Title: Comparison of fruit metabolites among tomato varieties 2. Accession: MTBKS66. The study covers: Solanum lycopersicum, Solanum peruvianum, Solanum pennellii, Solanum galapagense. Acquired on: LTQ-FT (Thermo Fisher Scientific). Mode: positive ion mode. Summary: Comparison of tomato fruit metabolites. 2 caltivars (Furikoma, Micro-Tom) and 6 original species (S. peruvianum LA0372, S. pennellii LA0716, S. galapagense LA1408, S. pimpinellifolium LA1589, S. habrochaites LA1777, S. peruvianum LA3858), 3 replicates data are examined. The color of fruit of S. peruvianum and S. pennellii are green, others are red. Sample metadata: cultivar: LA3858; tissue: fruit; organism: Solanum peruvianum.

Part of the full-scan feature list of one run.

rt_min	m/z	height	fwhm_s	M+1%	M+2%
24.30	1118.684	8.7e3	16	-	-
24.30	1102.662	5.6e3	10	-	-
24.30	611.264	4.0e3	12	-	-
24.32	638.223	6.4e4	11	29	-
24.32	266.232	3.5e4	11	-	-
24.32	540.603	8.8e3	23	-	-
24.32	638.212	8.7e3	23	-	-
24.32	612.206	7.7e3	23	-	-
24.32	810.447	6.6e3	18	-	-
24.35	501.233	3.1e4	7	-	-
24.38	207.159	1.1e4	21	-	-
24.38	811.437	7.0e3	23	-	-
24.42	377.217	3.6e4	7	-	-
24.45	142.097	6.1e4	18	-	-
24.45	634.300	2.4e4	16	-	-
24.45	470.357	6.6e3	49	-	-
24.48	1050.545	2.5e4	7	-	-
24.48	195.088	1.1e4	27	-	-
24.51	1103.701	1.1e4	52	-	-
24.54	378.046	6.2e3	33	-	-
24.54	610.210	6.1e3	9	-	-
24.60	533.165	2.9e4	9	-	-
24.60	668.233	2.1e4	13	-	-
24.60	294.264	1.2e4	21	-	-
24.60	1140.654	8.7e3	20	-	-
24.63	249.206	3.0e4	21	-	-
24.63	309.998	1.7e4	78	-	-
24.63	382.029	1.3e4	62	-	-
24.66	142.097	6.1e4	24	-	-
24.66	216.159	3.6e4	10	-	-
24.66	143.118	1.2e4	40	-	-
24.66	378.043	9.6e3	55	-	-
24.70	638.222	5.0e4	10	41	-
24.73	657.243	3.1e4	20	53	-
24.73	379.042	5.8e3	20	-	-
24.80	810.932	9.1e3	14	-	-
24.83	266.232	3.5e4	34	-	-
24.83	308.000	1.4e4	81	-	-
24.83	294.264	9.8e3	54	-	-
24.83	217.040	5.7e3	18	-	-
24.87	198.185	1.4e4	20	-	-
24.87	224.185	1.3e4	37	-	-
24.87	199.029	1.2e4	48	-	-
24.87	143.118	1.2e4	10	-	-
24.90	551.351	6.0e3	14	-	-
24.94	541.281	2.0e4	41	-	-
24.94	239.212	1.3e4	33	-	-
24.94	1120.726	4.7e3	11	-	-
25.00	207.159	6.3e4	7	16	-
25.03	545.943	9.3e3	17	-	-
25.05	252.217	5.7e4	13	-	-
25.05	377.036	4.5e3	19	-	-
25.08	455.263	4.9e4	10	-	-
25.08	698.243	3.2e4	8	-	-
25.08	238.201	1.4e4	10	-	-
25.08	229.141	1.3e4	6	-	-
25.13	266.232	3.0e4	20	-	-
25.13	892.399	2.5e4	8	-	-
25.16	249.206	2.9e4	37	-	-
25.18	807.344	3.9e4	7	-	-
25.22	142.097	6.0e4	20	-	-
25.22	541.281	2.5e4	17	-	-
25.22	541.614	8.7e3	31	-	-
25.22	470.357	8.5e3	24	-	-
25.25	143.118	1.1e4	23	-	-
25.25	1103.699	1.0e4	27	-	-
25.28	818.913	1.4e4	34	-	-
25.28	668.220	7.2e3	20	-	-
25.32	668.233	5.2e4	10	44	-
25.35	236.184	5.3e4	24	-	-
25.35	1140.654	9.2e3	33	-	-
25.38	142.098	5.4e4	10	8	-
25.41	266.232	3.1e4	13	-	-
25.41	195.088	1.3e4	28	-	-
25.45	1028.504	2.7e4	26	51	-
25.48	324.207	8.4e3	126	-	-
25.48	377.047	6.3e3	25	-	-
25.48	235.189	4.5e3	15	-	-
25.54	142.097	5.7e4	11	10	-
25.54	922.410	3.9e4	11	47	-
25.54	689.169	2.8e4	9	-	-
25.54	143.060	5.3e3	30	-	-
25.57	691.166	2.7e4	11	-	-
25.60	142.097	5.7e4	28	10	-
25.60	810.445	5.5e3	22	-	-
25.62	249.206	2.9e4	26	-	-
25.62	239.212	1.3e4	21	-	-
25.62	380.041	6.3e3	73	-	-
25.66	266.232	3.1e4	8	-	-
25.66	457.155	1.9e4	10	-	-
25.66	618.304	8.6e3	10	-	-
25.76	379.042	5.7e3	28	-	-
25.79	239.212	1.5e4	51	-	-
25.82	143.118	9.0e3	7	-	-
25.85	236.114	8.0e3	60	-	-
25.91	810.877	1.1e4	263	-	-
25.91	1120.726	9.2e3	27	-	-
25.91	235.183	7.4e3	18	-	-
25.91	810.948	5.9e3	14	-	-
25.94	266.232	3.6e4	19	-	-
